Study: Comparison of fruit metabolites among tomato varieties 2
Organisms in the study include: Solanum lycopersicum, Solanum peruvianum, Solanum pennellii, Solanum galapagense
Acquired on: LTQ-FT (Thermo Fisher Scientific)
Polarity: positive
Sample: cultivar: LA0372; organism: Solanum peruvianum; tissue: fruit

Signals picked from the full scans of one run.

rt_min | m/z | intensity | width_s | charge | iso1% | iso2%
35.55 | 254.089 | 8.6e3 | 16 | - | - | -
35.58 | 607.347 | 1.6e4 | 41 | - | - | -
35.62 | 198.185 | 1.0e4 | 64 | - | - | -
35.65 | 625.358 | 1.4e4 | 43 | - | - | -
35.65 | 143.060 | 6.3e3 | 12 | - | - | -
35.68 | 608.267 | 5.8e3 | 21 | - | - | -
35.71 | 610.211 | 8.0e3 | 37 | - | - | -
35.75 | 469.354 | 4.1e4 | 44 | - | - | -
35.75 | 308.001 | 1.6e4 | 21 | - | - | -
35.75 | 541.616 | 1.3e4 | 27 | - | - | -
35.75 | 269.812 | 1.0e4 | 31 | - | - | -
35.75 | 179.874 | 8.4e3 | 12 | - | - | -
35.75 | 1118.686 | 7.2e3 | 14 | - | - | -
35.75 | 609.241 | 5.0e3 | 25 | - | - | -
35.78 | 660.395 | 8.8e3 | 25 | - | - | -
35.78 | 811.085 | 4.8e3 | 14 | - | - | -
35.81 | 541.281 | 3.2e4 | 43 | - | - | -
35.84 | 540.604 | 1.4e4 | 39 | - | - | -
35.84 | 812.416 | 9.6e3 | 18 | - | - | -
35.88 | 382.029 | 1.5e4 | 30 | - | - | -
35.88 | 271.188 | 1.1e4 | 10 | - | - | -
35.91 | 540.955 | 7.4e3 | 54 | - | - | -
35.91 | 264.216 | 6.3e3 | 16 | - | - | -
35.91 | 782.538 | 4.9e3 | 19 | - | - | -
35.94 | 518.324 | 3.5e4 | 12 | - | - | -
35.94 | 327.271 | 5.3e3 | 14 | - | - | -
35.97 | 309.998 | 1.6e4 | 23 | - | - | -
35.97 | 469.348 | 9.0e3 | 23 | - | - | -
36.00 | 343.266 | 8.9e3 | 31 | - | - | -
36.04 | 539.623 | 1.1e4 | 50 | 1 | 45 | -
36.07 | 377.043 | 5.9e4 | 14 | - | - | -
36.07 | 143.118 | 7.8e3 | 28 | - | - | -
36.10 | 1118.686 | 7.2e3 | 22 | 1 | 87 | -
36.10 | 625.276 | 7.2e3 | 18 | - | - | -
36.10 | 541.610 | 7.1e3 | 31 | - | - | -
36.14 | 541.281 | 2.9e4 | 13 | - | - | -
36.17 | 253.086 | 3.7e4 | 14 | - | - | -
36.17 | 308.001 | 2.0e4 | 42 | - | - | -
36.17 | 810.882 | 1.2e4 | 48 | - | - | -
36.17 | 812.416 | 7.2e3 | 40 | - | - | -
36.20 | 249.206 | 3.6e4 | 9 | - | - | -
36.23 | 236.184 | 6.6e4 | 16 | - | - | -
36.23 | 331.002 | 3.5e4 | 5 | - | - | -
36.23 | 818.412 | 1.7e4 | 34 | - | - | -
36.23 | 239.212 | 1.1e4 | 88 | - | - | -
36.25 | 378.039 | 3.0e4 | 677 | - | - | -
36.28 | 104.165 | 9.3e3 | 12 | - | - | -
36.28 | 1141.659 | 8.1e3 | 12 | - | - | -
36.31 | 810.397 | 2.5e4 | 17 | - | - | -
36.34 | 376.042 | 3.0e4 | 42 | - | - | -
36.37 | 810.378 | 1.3e4 | 105 | - | - | -
36.37 | 610.294 | 1.2e4 | 43 | - | - | -
36.37 | 377.036 | 8.1e3 | 18 | - | - | -
36.39 | 249.206 | 3.5e4 | 14 | - | - | -
36.39 | 540.604 | 1.4e4 | 23 | - | - | -
36.39 | 143.118 | 1.0e4 | 16 | - | - | -
36.39 | 540.955 | 4.4e3 | 12 | - | - | -
36.42 | 236.178 | 4.1e3 | 23 | - | - | -
36.45 | 1102.665 | 6.2e3 | 23 | - | - | -
36.48 | 1103.702 | 1.4e4 | 62 | - | - | -
36.48 | 359.746 | 1.2e4 | 33 | - | - | -
36.48 | 198.185 | 1.0e4 | 21 | - | - | -
36.48 | 269.812 | 8.9e3 | 15 | - | - | -
36.48 | 1124.645 | 8.2e3 | 75 | - | - | -
36.55 | 253.086 | 2.7e4 | 28 | - | - | -
36.55 | 783.572 | 2.2e4 | 200 | - | - | -
36.55 | 794.425 | 1.7e4 | 11 | - | - | -
36.55 | 382.029 | 1.3e4 | 14 | - | - | -
36.58 | 142.097 | 2.4e4 | 26 | - | - | -
36.58 | 1139.614 | 5.1e3 | 11 | - | - | -
36.64 | 518.324 | 1.6e4 | 12 | - | - | -
36.64 | 539.623 | 1.2e4 | 35 | - | - | -
36.64 | 143.118 | 1.2e4 | 14 | - | - | -
36.64 | 540.938 | 1.1e4 | 34 | - | - | -
36.64 | 269.808 | 9.4e3 | 14 | - | - | -
36.68 | 309.998 | 1.5e4 | 10 | - | - | -
36.68 | 610.303 | 5.5e3 | 14 | - | - | -
36.71 | 377.045 | 6.7e3 | 20 | - | - | -
36.74 | 1118.685 | 7.2e3 | 39 | - | - | -
36.78 | 294.264 | 8.3e3 | 38 | - | - | -
36.81 | 545.944 | 9.3e3 | 44 | - | - | -
36.85 | 198.185 | 9.1e3 | 22 | - | - | -
36.85 | 782.552 | 7.9e3 | 25 | - | - | -
36.85 | 551.853 | 6.9e3 | 18 | - | - | -
36.91 | 649.358 | 2.4e4 | 10 | - | - | -
36.91 | 308.001 | 1.8e4 | 42 | - | - | -
36.91 | 540.604 | 1.5e4 | 40 | - | - | -
36.91 | 546.278 | 9.0e3 | 57 | - | - | -
36.91 | 341.251 | 6.0e3 | 14 | - | - | -
36.91 | 553.262 | 5.5e3 | 16 | - | - | -
36.95 | 267.236 | 8.0e3 | 19 | - | - | -
37.02 | 377.038 | 9.4e3 | 19 | - | - | -
37.02 | 377.046 | 5.3e3 | 13 | - | - | -
37.02 | 236.178 | 4.7e3 | 29 | - | - | -
37.05 | 382.029 | 1.4e4 | 42 | - | - | -
37.05 | 811.400 | 1.2e4 | 13 | - | - | -
37.08 | 745.557 | 7.7e3 | 27 | - | - | -
37.08 | 1253.530 | 6.4e3 | 17 | - | - | -
37.10 | 782.569 | 4.4e4 | 371 | - | - | -
37.10 | 381.036 | 2.4e4 | 135 | - | - | -
